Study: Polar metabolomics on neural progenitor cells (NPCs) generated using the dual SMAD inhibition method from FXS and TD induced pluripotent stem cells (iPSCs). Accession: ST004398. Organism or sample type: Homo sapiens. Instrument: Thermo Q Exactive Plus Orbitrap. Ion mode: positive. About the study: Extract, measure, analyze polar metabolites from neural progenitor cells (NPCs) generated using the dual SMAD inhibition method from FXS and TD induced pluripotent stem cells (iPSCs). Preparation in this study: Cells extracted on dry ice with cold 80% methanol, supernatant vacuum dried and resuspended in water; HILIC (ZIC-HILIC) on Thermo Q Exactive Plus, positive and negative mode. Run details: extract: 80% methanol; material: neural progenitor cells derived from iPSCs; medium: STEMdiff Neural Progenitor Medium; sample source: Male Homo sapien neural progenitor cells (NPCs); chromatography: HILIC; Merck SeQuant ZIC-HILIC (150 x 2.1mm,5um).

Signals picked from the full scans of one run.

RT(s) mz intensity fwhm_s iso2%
10 74.097 5.7e6 7 -
26 158.096 2.3e6 30 -
27 74.097 4.2e6 29 -
32 144.982 2.0e6 7 43
40 97.076 1.9e6 29 -
55 144.982 3.1e6 6 -
55 146.980 1.4e6 6 -
78 144.982 2.1e6 9 -
78 146.980 8.8e5 9 -
96 97.076 4.8e6 14 -
96 98.072 2.3e6 62 -
96 112.087 1.7e6 57 -
96 124.087 1.5e6 60 -
96 144.982 1.4e6 9 -
96 110.072 1.3e6 63 -
96 101.108 8.6e5 9 -
96 237.196 7.3e5 54 -
96 140.082 7.2e5 97 -
96 146.980 6.9e5 7 -
96 136.087 6.6e5 67 7
96 109.076 6.6e5 62 -
96 99.056 6.1e5 87 -
96 169.133 5.7e5 13 -
98 73.077 3.0e6 21 -
109 339.289 1.8e6 9 -
111 627.535 1.1e6 7 -
111 904.590 6.3e5 7 -
112 788.544 9.3e5 9 -
112 790.560 6.6e5 9 29
112 629.551 6.1e5 9 -
112 762.528 5.8e5 9 -
113 766.537 1.6e6 13 -
113 768.553 1.1e6 14 26
113 750.542 1.0e6 11 -
113 663.453 8.0e5 9 -
113 490.425 7.7e5 9 -
113 84.508 7.1e5 20 -
113 724.527 6.8e5 11 -
113 752.558 6.8e5 18 -
115 744.553 1.6e6 28 -
115 742.538 5.8e5 13 -
116 716.522 7.3e5 14 -
118 784.584 6.4e6 17 -
118 810.600 2.4e6 17 -
118 782.568 2.3e6 17 -
118 808.584 1.6e6 14 -
119 732.554 2.3e7 17 -
119 758.569 2.0e7 16 -
119 786.600 1.7e7 21 17
119 730.538 4.5e6 14 -
119 393.286 4.5e6 10 -
119 328.212 2.9e6 9 -
119 756.553 2.5e6 14 -
119 704.523 2.4e6 14 -
119 295.190 2.3e6 9 -
119 376.259 2.1e6 10 -
119 812.615 1.7e6 23 -
119 312.217 1.4e6 10 -
119 81.394 1.2e6 16 -
119 84.285 1.1e6 16 -
119 763.595 8.7e5 25 -
119 87.400 8.2e5 20 -
119 338.341 7.2e5 11 -
119 356.243 6.4e5 10 -
119 293.175 5.9e5 10 -
121 415.211 9.4e6 10 5
121 706.538 5.1e6 18 11
121 432.238 4.3e6 10 5
121 413.253 3.8e6 10 -
121 311.185 3.1e6 10 -
121 460.269 1.2e6 11 -
121 119.086 1.1e6 13 -
121 84.620 8.4e5 23 -
121 718.574 6.5e5 20 -
121 678.506 5.8e5 13 -
122 760.584 3.7e7 25 12
122 387.180 2.6e6 10 -
122 84.509 1.8e6 21 -
123 734.568 6.9e6 25 -
123 404.207 1.6e6 10 -
123 429.248 1.5e6 10 -
123 736.576 6.6e5 27 -
123 184.073 6.3e5 23 -
123 744.589 6.1e5 23 -
126 746.605 1.8e6 28 14
126 814.630 7.2e5 31 21
126 675.543 6.0e5 13 -
128 240.180 5.3e7 8 1
128 284.207 1.8e7 8 -
128 223.154 1.2e7 8 -
128 703.574 5.0e6 18 18
128 103.076 3.0e6 8 -
128 735.572 2.8e6 27 -
128 267.180 1.9e6 8 -
128 509.312 1.6e6 10 -
128 147.102 1.3e6 8 -
128 289.162 8.1e5 14 -
129 487.299 1.8e6 11 -
129 465.286 1.8e6 11 -
129 630.723 1.4e6 16 -
129 789.618 1.1e6 33 -
129 77.157 6.3e5 6 -
130 601.038 3.8e6 14 -
130 443.272 1.7e6 13 -
130 513.989 1.4e6 14 -
130 399.246 1.3e6 11 -
130 736.432 1.0e6 13 -
130 531.325 9.5e5 11 -
130 824.485 8.5e5 11 -
130 161.096 7.5e5 10 -
130 445.288 6.9e5 14 -
130 74.767 6.7e5 7 -
130 149.060 6.6e5 7 -
130 522.355 6.3e5 11 -
130 79.659 6.1e5 8 -
130 82.105 5.9e5 7 -
130 423.275 5.8e5 13 -
130 77.213 5.7e5 7 -
132 557.012 8.1e6 14 -
132 586.362 4.9e6 14 -
132 468.959 2.2e6 13 -
132 421.259 1.7e6 13 -
132 870.526 1.5e6 14 -
132 492.634 9.3e5 14 -
132 521.985 9.0e5 14 -
132 645.064 9.0e5 16 -
132 780.458 8.6e5 11 -
132 892.539 7.5e5 13 -
132 72.321 7.4e5 7 -
132 454.283 7.2e5 13 -
132 731.606 7.1e5 23 -
132 536.661 7.0e5 13 -
132 84.495 6.5e5 8 -
132 868.511 5.9e5 11 -
133 716.435 2.2e7 13 -
133 760.461 1.3e7 13 -
133 542.336 1.1e7 14 -
133 782.474 1.0e7 13 -
133 512.986 1.0e7 13 -
133 527.661 9.6e6 14 -
133 498.310 7.1e6 13 -
133 804.487 6.6e6 14 -
133 826.500 4.5e6 13 -
133 615.713 2.9e6 13 -
133 848.513 2.4e6 13 -
133 507.310 1.0e6 13 -
133 551.336 9.2e5 10 -
133 692.406 7.9e5 10 -
133 496.340 7.6e5 13 -
133 659.739 6.8e5 8 -
135 672.409 2.7e7 11 -
135 650.396 2.6e7 13 -
135 694.422 2.5e7 13 -
135 628.382 2.3e7 13 -
135 738.448 1.8e7 13 -
135 571.687 6.5e6 14 -
135 483.635 5.3e6 13 -
135 197.117 1.7e6 8 -
135 74.712 1.4e6 11 -
135 72.266 1.4e6 11 -
135 77.158 1.3e6 10 -
135 79.603 1.1e6 10 -
135 849.516 1.0e6 14 -
135 597.856 9.6e5 11 -
135 82.049 8.8e5 10 -
135 77.213 8.5e5 8 -
135 74.767 8.4e5 8 -
135 477.959 7.5e5 16 -
135 179.107 6.1e5 10 -
136 606.369 2.0e7 13 -
136 584.356 1.6e7 11 -
136 562.343 1.1e7 11 -
136 540.330 7.2e6 13 -
136 641.882 9.6e5 13 -
136 553.829 8.0e5 11 -
136 619.869 7.8e5 13 -
136 685.907 6.6e5 14 -
136 648.380 6.5e5 11 -
138 518.317 4.6e6 11 -
138 496.304 2.2e6 11 -
138 474.291 1.3e6 13 -
138 226.165 9.8e5 7 -
138 754.129 6.2e5 13 -
138 663.895 5.8e5 13 -
139 209.138 4.1e6 8 -
139 226.180 1.1e6 7 -
139 575.842 7.9e5 11 -
139 244.191 7.6e5 7 -
139 432.280 6.7e5 8 -
140 452.277 6.4e5 8 -
143 165.112 4.4e6 7 -
143 182.139 1.0e6 7 -
146 299.149 2.5e7 7 2
146 135.080 1.7e7 7 -
146 165.076 1.2e7 7 -
146 107.086 4.0e6 7 -
146 129.055 2.5e6 7 -
146 316.175 2.5e6 7 -
146 119.086 2.0e6 7 -
146 147.065 1.8e6 7 -
146 91.055 1.4e6 7 -
146 111.044 9.3e5 7 -
146 325.145 9.1e5 7 -
146 302.196 8.7e5 7 -
146 83.050 7.6e5 7 -
146 105.070 5.7e5 7 -
147 321.131 7.7e6 7 -
147 344.206 6.6e6 7 2
147 337.104 1.5e6 9 -
147 239.139 1.2e6 14 -
147 239.149 1.0e6 6 -
147 619.272 7.8e5 6 -
149 418.389 6.9e5 10 -
150 195.123 8.9e5 19 -
153 418.352 7.9e5 20 -
155 114.092 2.2e6 13 -
163 360.362 6.4e6 30 4
170 144.982 8.2e5 9 -
172 332.331 4.2e7 26 3
172 86.097 7.4e6 6 -
172 362.326 5.2e6 26 3
172 158.096 1.8e6 6 5
172 104.107 1.5e6 7 -
172 245.136 1.3e6 10 -
172 101.108 8.0e5 9 -
177 298.097 6.9e5 20 -
182 192.069 7.0e5 31 -
183 304.300 1.7e7 26 3
189 355.063 8.8e5 16 -
190 123.055 1.5e7 17 -
200 86.097 5.3e6 6 -
200 97.076 3.1e6 11 -
200 178.123 2.0e6 58 -
200 144.066 1.7e6 21 -
200 111.092 1.3e6 11 7
200 124.087 9.0e5 185 -
200 379.238 7.1e5 44 -
200 148.043 7.1e5 19 -
200 95.061 6.7e5 178 -
202 176.038 1.1e6 19 -
202 101.108 6.3e5 10 -
206 246.170 1.3e6 26 -
212 88.076 2.2e6 67 -
212 122.071 7.7e5 117 -
217 306.264 2.2e6 21 -
219 320.295 7.5e5 24 -
222 152.071 2.0e6 16 -
223 170.081 1.9e7 16 1
223 146.027 1.4e6 21 -
226 271.074 1.7e6 21 5
229 168.066 7.6e5 16 -
230 144.982 1.5e6 6 -
230 146.980 6.1e5 6 -
230 150.055 6.0e5 14 -
234 232.154 1.7e7 24 1
242 73.077 4.0e6 11 -
242 112.087 1.4e6 142 -
242 144.982 1.2e6 6 -
242 146.980 5.9e5 6 -
246 268.104 1.0e7 18 1
247 136.062 1.0e6 17 -
249 489.212 1.9e6 14 -
251 88.076 2.2e6 20 -
253 267.173 5.0e6 21 6
253 260.072 2.3e6 26 9
253 686.315 2.1e6 16 17
253 465.206 2.1e6 18 8
253 140.038 1.6e6 17 -
253 907.423 1.6e6 14 24
253 74.061 9.6e5 80 -
253 664.333 8.6e5 11 16
254 222.116 1.2e8 18 4
254 443.224 8.9e6 14 7
254 244.098 6.6e6 26 5
254 310.216 7.3e5 23 -
256 73.077 3.5e6 14 -
256 97.076 2.5e6 4 -
256 144.982 1.1e6 6 -
256 134.027 7.5e5 13 -
256 325.179 7.4e5 20 -
256 146.980 5.7e5 6 -
257 123.056 3.4e6 10 -
257 222.107 7.2e5 17 -
261 74.097 3.6e6 50 -
261 86.097 3.2e6 8 -
264 136.062 4.2e6 16 -
264 88.076 2.2e6 10 -
264 184.097 1.0e6 21 -
264 134.118 7.7e5 17 -
264 90.055 6.0e5 16 -
266 220.118 1.0e8 20 -
267 202.107 2.6e6 21 -
267 246.114 9.8e5 20 -
267 245.095 6.6e5 21 -
267 324.091 6.1e5 20 -
268 242.100 9.2e6 20 -
268 220.107 6.8e5 21 -
268 258.074 6.5e5 20 -
268 220.127 6.1e5 16 -
270 110.072 8.9e5 174 -
270 122.071 7.7e5 70 -
273 144.982 1.5e6 6 -
273 146.980 5.8e5 6 -
274 90.055 8.7e5 21 -
276 88.076 2.1e6 10 -
277 114.066 5.6e6 14 -
281 218.139 2.3e6 18 -
281 132.066 5.7e5 23 -
288 166.086 4.6e7 13 -
288 120.081 2.8e7 13 -
288 103.055 1.8e6 13 -
288 118.065 7.0e5 16 -
291 234.077 9.2e5 61 7
291 210.050 8.0e5 16 -
293 229.155 1.3e6 17 -
294 88.076 3.8e6 14 -
297 294.154 6.4e5 20 -
298 144.982 8.0e5 9 -
300 88.076 8.4e6 10 -
303 137.046 2.3e6 16 -
304 112.051 1.3e6 17 -
306 114.055 5.7e5 23 -
308 86.097 4.0e6 9 -
313 104.071 1.3e6 184 -
314 171.113 2.1e6 191 -
314 228.098 9.1e5 16 -
316 86.097 1.2e7 13 -
317 132.102 3.5e7 14 -
317 133.105 2.4e6 14 -
318 72.081 1.4e6 53 -
320 74.097 3.0e6 33 -
321 283.070 7.2e5 7 -
321 235.075 6.6e5 17 -
321 87.100 5.7e5 6 -
323 73.077 3.1e6 6 -
323 112.087 1.0e6 43 -
323 241.079 7.3e5 9 -
324 110.072 1.0e6 21 -
325 219.097 6.1e6 13 -
325 162.076 1.5e6 11 -
325 84.045 6.3e5 21 -
327 198.087 1.4e7 14 -
327 501.182 5.8e5 8 -
328 450.193 1.6e6 30 -
328 130.050 1.3e6 20 -
328 976.386 7.0e5 25 -
330 204.123 5.4e7 15 1
331 239.070 2.4e6 8 -
331 174.149 1.8e6 18 -
331 239.147 1.5e6 7 -
331 239.126 1.4e6 18 -
332 132.102 1.4e7 6 -
332 239.096 6.6e6 18 -
332 239.078 1.5e6 7 -
332 237.321 1.1e6 11 -
332 240.911 1.1e6 11 -
334 73.077 1.8e6 6 -
334 285.167 1.2e6 27 -
334 152.037 8.8e5 14 -
335 239.106 1.2e9 18 5
335 477.204 2.7e8 15 8
335 715.303 9.6e6 17 16
335 86.097 7.7e6 15 -
335 370.200 5.8e6 17 4
335 953.401 2.2e6 14 25
335 99.091 1.1e6 15 -
335 237.316 1.1e6 15 -
335 240.915 1.0e6 18 -
337 240.104 6.2e6 20 -
337 312.195 8.4e5 20 -
338 277.061 8.1e6 25 -
338 515.160 1.7e6 30 -
338 297.158 1.2e6 11 -
338 311.174 1.1e6 13 -
338 107.061 9.3e5 13 -
338 279.060 7.7e5 7 -
340 239.066 1.7e6 8 -
341 101.108 1.3e6 11 -
341 104.107 9.0e5 15 -
341 239.082 8.0e5 8 -
341 215.154 6.9e5 6 -
341 74.061 5.7e5 14 -
342 118.086 8.9e6 14 -
342 284.163 8.9e6 28 -
342 151.061 6.3e5 6 -
344 74.097 3.5e6 13 -
344 975.382 1.3e6 25 -
345 342.169 8.8e5 34 -
347 150.058 1.1e7 13 -
347 737.285 5.4e6 27 16
347 133.032 3.6e6 14 5
347 248.149 2.1e6 14 -
347 388.156 2.0e6 11 8
347 104.053 9.1e5 13 -
347 152.054 6.3e5 14 -
348 499.186 8.2e6 31 -
348 205.097 2.5e6 17 -
348 443.195 1.3e6 13 -
349 188.070 2.1e6 16 -
349 327.205 2.1e6 21 5
